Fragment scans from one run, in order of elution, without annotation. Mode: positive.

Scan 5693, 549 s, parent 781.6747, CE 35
(89.9309 | 30)
(100.0932 | 37)
(120.0109 | 54)
(185.8188 | 79)
(211.1488 | 57)
(301.9768 | 78)
(312.2570 | 60)
(319.3878 | 66)
(391.3120 | 60)
(592.9053 | 75)
(724.2773 | 71)
(781.6736 | 100)

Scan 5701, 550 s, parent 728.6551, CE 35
(89.0601 | 5)
(95.0859 | 4)
(97.1015 | 4)
(165.0918 | 42)
(252.2698 | 7)
(263.2021 | 8)
(264.2050 | 5)
(264.2702 | 5)
(282.2808 | 100)
(300.2914 | 30)
(530.5048 | 4)
(682.6265 | 9)
(692.6096 | 11)
(710.6206 | 51)

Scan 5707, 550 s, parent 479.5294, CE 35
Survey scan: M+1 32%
(173.4574 | 1)
(479.5290 | 100)

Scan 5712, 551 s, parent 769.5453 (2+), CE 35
(133.0855 | 100)
(173.4555 | 32)
(173.4651 | 47)
(175.0962 | 14)
(177.1119 | 50)
(199.1247 | 15)
(221.1377 | 26)
(243.1507 | 10)
(309.1911 | 13)
(341.3398 | 10)
(342.3451 | 10)
(385.3663 | 11)
(401.8028 | 10)
(761.0319 | 12)
(769.5405 | 16)
(1212.8727 | 10)
(1249.4850 | 10)
(1291.5909 | 11)

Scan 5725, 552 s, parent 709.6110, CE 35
(89.0601 | 5)
(133.0864 | 4)
(327.0799 | 12)
(328.0837 | 8)
(383.1438 | 23)
(384.1473 | 20)
(439.2064 | 22)
(440.2099 | 33)
(495.2697 | 32)
(496.2728 | 70)
(551.3324 | 12)
(552.3356 | 35)
(607.3956 | 10)
(608.3986 | 55)
(664.4614 | 100)
(691.6058 | 10)
(709.6172 | 61)

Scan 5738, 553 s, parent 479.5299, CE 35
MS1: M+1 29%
(173.4594 | 2)
(479.5291 | 100)

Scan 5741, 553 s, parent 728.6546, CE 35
(89.0601 | 8)
(165.0918 | 44)
(252.2699 | 7)
(263.2021 | 5)
(264.2704 | 6)
(282.2807 | 100)
(300.2913 | 28)
(430.3799 | 4)
(682.6279 | 4)
(692.6091 | 6)
(710.6208 | 34)

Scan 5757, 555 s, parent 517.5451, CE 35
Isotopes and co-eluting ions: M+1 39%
(517.3716 | 1)
(517.4534 | 1)
(517.4710 | 1)
(517.5446 | 100)
(517.6174 | 1)

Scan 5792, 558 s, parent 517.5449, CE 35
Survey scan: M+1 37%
(517.3703 | 1)
(517.4538 | 1)
(517.4713 | 1)
(517.5444 | 100)

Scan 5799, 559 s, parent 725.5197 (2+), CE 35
(133.0855 | 100)
(134.0889 | 10)
(147.3436 | 10)
(147.3541 | 12)
(147.3628 | 17)
(165.0907 | 12)
(173.4593 | 47)
(177.1117 | 53)
(221.1378 | 21)
(235.0963 | 16)
(341.3414 | 17)
(353.2167 | 10)
(369.3521 | 16)
(385.3673 | 10)
(453.3571 | 49)
(551.5031 | 20)
(829.5168 | 12)
(1213.8711 | 13)

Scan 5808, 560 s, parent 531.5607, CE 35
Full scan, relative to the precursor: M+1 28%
(72.9023 | 1)
(94.0148 | 1)
(107.0486 | 1)
(260.1725 | 1)
(531.5600 | 100)

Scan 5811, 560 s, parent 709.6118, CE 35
(89.0600 | 8)
(327.0800 | 12)
(328.0834 | 7)
(383.1437 | 21)
(384.1472 | 17)
(425.3062 | 5)
(439.2068 | 20)
(440.2097 | 25)
(495.2691 | 34)
(496.2727 | 67)
(551.3314 | 11)
(552.3353 | 38)
(607.3951 | 10)
(608.3979 | 44)
(663.4577 | 6)
(664.4614 | 100)
(691.6093 | 8)
(709.6174 | 22)

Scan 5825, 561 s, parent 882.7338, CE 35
(95.0852 | 23)
(99.0419 | 22)
(102.0236 | 20)
(124.9887 | 29)
(143.9889 | 28)
(183.7823 | 35)
(201.0545 | 100)
(203.9830 | 41)
(239.7522 | 39)
(424.7002 | 41)
(792.6660 | 49)
(881.1840 | 48)

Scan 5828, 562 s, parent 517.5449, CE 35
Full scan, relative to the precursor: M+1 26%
(173.4603 | 6)
(517.5446 | 100)

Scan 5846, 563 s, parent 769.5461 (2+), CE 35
(133.0854 | 100)
(165.0904 | 9)
(173.4556 | 53)
(173.4653 | 59)
(177.1115 | 52)
(199.1251 | 9)
(219.1228 | 9)
(221.1377 | 26)
(308.5522 | 10)
(314.9113 | 10)
(341.3409 | 15)
(353.2168 | 14)
(761.5293 | 10)
(769.5424 | 14)
(916.5680 | 14)
(960.5898 | 10)
(1004.6115 | 10)
(1257.9102 | 10)

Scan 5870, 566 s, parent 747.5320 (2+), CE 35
(133.0854 | 24)
(173.4563 | 19)
(173.4659 | 14)
(177.1114 | 12)
(221.1378 | 5)
(469.3633 | 7)
(730.7018 | 9)
(731.5364 | 4)
(749.6035 | 100)
(749.6811 | 6)

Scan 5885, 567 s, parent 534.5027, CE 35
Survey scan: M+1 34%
(89.0593 | 1)
(133.0855 | 1)
(516.5303 | 1)
(534.5021 | 100)

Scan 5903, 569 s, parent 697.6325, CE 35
(81.0695 | 72)
(83.0489 | 84)
(113.0594 | 86)
(165.0905 | 62)
(173.0809 | 72)
(274.1529 | 46)
(657.7183 | 45)
(697.6292 | 100)

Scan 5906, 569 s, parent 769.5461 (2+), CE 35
(133.0855 | 100)
(173.4632 | 78)
(177.1117 | 46)
(199.1247 | 14)
(221.1377 | 30)
(309.1903 | 11)
(341.3413 | 15)
(385.3679 | 11)
(397.2422 | 11)
(430.3789 | 13)
(761.0288 | 13)
(761.5327 | 22)
(769.5453 | 23)
(1004.6198 | 13)
(1168.8481 | 12)
(1169.8542 | 10)
(1212.8750 | 10)
(1301.9159 | 10)

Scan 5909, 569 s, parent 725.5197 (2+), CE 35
(131.0696 | 10)
(133.0855 | 83)
(140.1954 | 8)
(173.4629 | 100)
(177.1116 | 40)
(188.5638 | 9)
(199.1245 | 16)
(212.5815 | 10)
(221.1381 | 22)
(236.4037 | 9)
(277.6026 | 10)
(337.4042 | 9)
(341.3405 | 16)
(353.2169 | 10)
(360.2218 | 10)
(614.4075 | 10)
(633.0276 | 10)
(924.8941 | 11)

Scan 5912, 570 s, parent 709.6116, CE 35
(89.0600 | 6)
(133.0865 | 7)
(327.0800 | 13)
(328.0830 | 7)
(383.1439 | 14)
(384.1472 | 19)
(439.2062 | 21)
(440.2098 | 36)
(443.3181 | 6)
(495.2693 | 39)
(496.2729 | 72)
(551.3320 | 14)
(552.3352 | 44)
(607.3947 | 9)
(608.3980 | 56)
(664.4613 | 100)
(681.6213 | 6)
(709.6201 | 19)

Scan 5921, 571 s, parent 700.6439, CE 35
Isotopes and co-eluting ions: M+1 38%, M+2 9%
(81.0703 | 4)
(95.0860 | 5)
(252.2701 | 9)
(264.2701 | 26)
(265.2539 | 8)
(282.2808 | 46)
(300.2914 | 10)
(376.3241 | 8)
(634.6176 | 5)
(646.6171 | 13)
(664.6282 | 28)
(682.6385 | 100)
(700.6490 | 24)

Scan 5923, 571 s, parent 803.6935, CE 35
(108.1087 | 4)
(111.0620 | 4)
(124.9995 | 6)
(136.8941 | 4)
(184.0729 | 100)
(375.3734 | 64)
(559.9319 | 7)
(571.8232 | 7)
(709.3935 | 7)
(740.6241 | 7)

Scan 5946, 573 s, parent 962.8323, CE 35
(121.8688 | 10)
(124.9846 | 10)
(141.9620 | 11)
(142.9066 | 15)
(198.0139 | 12)
(531.5452 | 16)
(533.5024 | 89)
(534.5073 | 100)
(619.5322 | 20)
(652.7498 | 16)
(715.0573 | 17)
(789.4399 | 17)

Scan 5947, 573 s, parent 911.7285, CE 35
(95.0850 | 17)
(97.0378 | 15)
(98.0887 | 14)
(99.0672 | 20)
(101.9291 | 13)
(103.8898 | 14)
(144.9154 | 18)
(161.9383 | 23)
(236.1426 | 25)
(237.2056 | 24)
(243.9333 | 26)
(392.0955 | 30)
(516.7590 | 28)
(543.0996 | 29)
(612.7642 | 31)
(697.0168 | 29)
(827.8904 | 28)
(911.7382 | 100)

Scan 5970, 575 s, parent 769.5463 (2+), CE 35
(133.0855 | 59)
(173.4616 | 100)
(177.1117 | 32)
(202.4822 | 7)
(221.1379 | 19)
(293.0249 | 7)
(332.9954 | 7)
(341.3407 | 10)
(341.6213 | 7)
(430.3778 | 8)
(441.2805 | 11)
(522.8089 | 8)
(558.4674 | 7)
(671.1208 | 7)
(677.5312 | 24)
(685.7657 | 8)
(761.0350 | 9)
(1228.1467 | 7)

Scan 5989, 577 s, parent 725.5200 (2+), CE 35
(133.0854 | 30)
(151.5985 | 8)
(161.8545 | 9)
(173.4537 | 13)
(173.4627 | 100)
(177.1116 | 14)
(197.0803 | 12)
(221.3981 | 8)
(229.1996 | 8)
(235.0947 | 9)
(369.3519 | 36)
(393.6909 | 8)
(429.3715 | 17)
(620.7406 | 9)
(709.6113 | 25)
(839.9657 | 9)
(892.4189 | 9)
(1275.2845 | 12)

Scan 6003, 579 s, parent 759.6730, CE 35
(135.8996 | 41)
(145.1008 | 40)
(147.1168 | 56)
(154.1029 | 42)
(165.0904 | 46)
(166.1968 | 36)
(168.1389 | 36)
(173.8900 | 43)
(294.7805 | 54)
(299.0608 | 100)
(369.3495 | 79)
(370.3548 | 100)
(383.3316 | 57)
(449.1446 | 53)
(450.9207 | 52)
(539.5088 | 55)
(641.0782 | 60)
(682.8276 | 49)

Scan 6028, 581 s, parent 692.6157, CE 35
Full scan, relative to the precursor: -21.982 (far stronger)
(184.8016 | 2)
(355.4080 | 2)
(543.7451 | 2)
(647.3311 | 2)
(692.6149 | 100)

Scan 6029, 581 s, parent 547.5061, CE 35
(88.9776 | 4)
(89.0593 | 5)
(151.0964 | 5)
(162.9965 | 4)
(265.1860 | 4)
(291.0285 | 4)
(514.6024 | 4)
(547.5045 | 100)

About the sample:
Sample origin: Homo sapiens
Instrument: Obitrap ID-X Tribrid
Clinical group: deceased body donor
Material: tibial bone
Method: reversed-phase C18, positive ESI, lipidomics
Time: 219 days post-mortem
Decomposition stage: Skeletonised
Study: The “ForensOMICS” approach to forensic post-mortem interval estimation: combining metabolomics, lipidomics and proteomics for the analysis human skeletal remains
